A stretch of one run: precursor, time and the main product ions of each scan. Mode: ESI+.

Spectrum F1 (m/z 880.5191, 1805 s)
m/z 89.0604 (I=2)
m/z 177.1025 (I=2)
m/z 223.1018 (I=5)
m/z 405.2193 (I=28)
m/z 635.3438 (I=6)
m/z 741.3866 (I=9)
m/z 741.4154 (I=7)
m/z 845.4704 (I=66)
m/z 880.5211 (I=100)

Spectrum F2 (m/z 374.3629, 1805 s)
m/z 73.0522 (I=9)
m/z 74.0501 (I=5)
m/z 88.0789 (I=2)
m/z 98.9864 (I=2)
m/z 150.1145 (I=10)
m/z 252.9605 (I=24)
m/z 267.9937 (I=7)
m/z 268.9927 (I=13)
m/z 270.0132 (I=10)
m/z 283.0455 (I=24)
m/z 330.3433 (I=22)
m/z 374.3654 (I=100)

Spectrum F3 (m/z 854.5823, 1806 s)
m/z 73.0691 (I=3)
m/z 147.1039 (I=24)
m/z 745.5173 (I=3)
m/z 837.5529 (I=100)
m/z 837.6178 (I=14)
m/z 854.5786 (I=84)

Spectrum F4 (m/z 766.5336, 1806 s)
m/z 101.0657 (I=7)
m/z 147.0841 (I=6)
m/z 147.0967 (I=44)
m/z 203.1289 (I=7)
m/z 221.1077 (I=30)
m/z 221.1277 (I=12)
m/z 311.1714 (I=14)
m/z 365.2608 (I=5)
m/z 367.2283 (I=25)
m/z 437.3167 (I=56)
m/z 749.4718 (I=14)
m/z 749.5017 (I=100)
m/z 749.5331 (I=58)

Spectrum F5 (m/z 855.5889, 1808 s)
m/z 133.0885 (I=5)
m/z 147.1008 (I=15)
m/z 203.1282 (I=8)
m/z 221.1330 (I=4)
m/z 271.1426 (I=3)
m/z 271.1519 (I=3)
m/z 271.1584 (I=4)
m/z 367.2264 (I=3)
m/z 672.3373 (I=2)
m/z 673.4283 (I=4)
m/z 674.4541 (I=2)
m/z 746.5109 (I=12)
m/z 838.5578 (I=100)

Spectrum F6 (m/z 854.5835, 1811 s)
m/z 131.0734 (I=3)
m/z 147.1019 (I=13)
m/z 203.1267 (I=3)
m/z 221.1360 (I=3)
m/z 227.1284 (I=3)
m/z 271.1551 (I=8)
m/z 291.2304 (I=3)
m/z 295.1720 (I=3)
m/z 335.2490 (I=3)
m/z 367.2268 (I=9)
m/z 397.2990 (I=2)
m/z 453.3104 (I=2)
m/z 525.3762 (I=7)
m/z 599.4185 (I=2)
m/z 745.4869 (I=3)
m/z 745.5250 (I=4)
m/z 837.5585 (I=100)
m/z 854.5887 (I=53)

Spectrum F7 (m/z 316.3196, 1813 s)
m/z 74.0610 (I=24)
m/z 84.9600 (I=9)
m/z 156.8918 (I=91)
m/z 269.1074 (I=46)
m/z 298.1539 (I=16)
m/z 298.3184 (I=65)
m/z 316.3171 (I=100)

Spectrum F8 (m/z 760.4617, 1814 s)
m/z 101.0619 (I=14)
m/z 147.0623 (I=4)
m/z 147.1034 (I=58)
m/z 165.0905 (I=33)
m/z 221.0727 (I=15)
m/z 221.0912 (I=10)
m/z 250.9811 (I=16)
m/z 281.0594 (I=63)
m/z 282.0433 (I=100)
m/z 283.0527 (I=29)
m/z 341.0179 (I=31)
m/z 343.0123 (I=32)
m/z 343.0291 (I=47)
m/z 355.0678 (I=6)
m/z 375.2073 (I=26)
m/z 430.1020 (I=14)
m/z 431.0581 (I=21)
m/z 431.0874 (I=7)
m/z 639.3828 (I=34)
m/z 743.4409 (I=93)

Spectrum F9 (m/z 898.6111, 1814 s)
m/z 73.0667 (I=2)
m/z 131.0707 (I=4)
m/z 147.0950 (I=10)
m/z 147.1040 (I=10)
m/z 291.2323 (I=19)
m/z 315.1790 (I=2)
m/z 441.2973 (I=4)
m/z 441.3297 (I=9)
m/z 699.4869 (I=5)
m/z 789.5259 (I=5)
m/z 789.5509 (I=7)
m/z 789.5956 (I=7)
m/z 872.4397 (I=5)
m/z 881.5751 (I=71)
m/z 898.6146 (I=100)

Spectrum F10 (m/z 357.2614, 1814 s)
m/z 71.0898 (I=5)
m/z 87.0411 (I=2)
m/z 87.0455 (I=11)
m/z 115.0403 (I=13)
m/z 214.0294 (I=5)
m/z 268.9983 (I=11)
m/z 357.2590 (I=100)

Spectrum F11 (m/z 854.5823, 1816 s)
m/z 73.0683 (I=4)
m/z 147.1012 (I=10)
m/z 165.0885 (I=2)
m/z 185.1181 (I=3)
m/z 203.1257 (I=2)
m/z 205.1081 (I=2)
m/z 209.1164 (I=2)
m/z 221.1298 (I=3)
m/z 247.2024 (I=2)
m/z 271.1591 (I=7)
m/z 291.2323 (I=2)
m/z 295.1713 (I=7)
m/z 335.2570 (I=6)
m/z 347.2608 (I=3)
m/z 367.2339 (I=13)
m/z 397.2927 (I=11)
m/z 453.3205 (I=9)
m/z 525.3640 (I=6)
m/z 525.3806 (I=7)
m/z 655.4405 (I=2)
m/z 837.5530 (I=100)
m/z 854.5773 (I=91)

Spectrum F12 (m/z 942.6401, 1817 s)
m/z 415.2281 (I=4)
m/z 925.5912 (I=23)
m/z 925.6291 (I=34)
m/z 942.6306 (I=100)

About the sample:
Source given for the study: vinegar
Acquired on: Agilent 5977B,  TripleTOF5600
Material: commercial vinegar
Data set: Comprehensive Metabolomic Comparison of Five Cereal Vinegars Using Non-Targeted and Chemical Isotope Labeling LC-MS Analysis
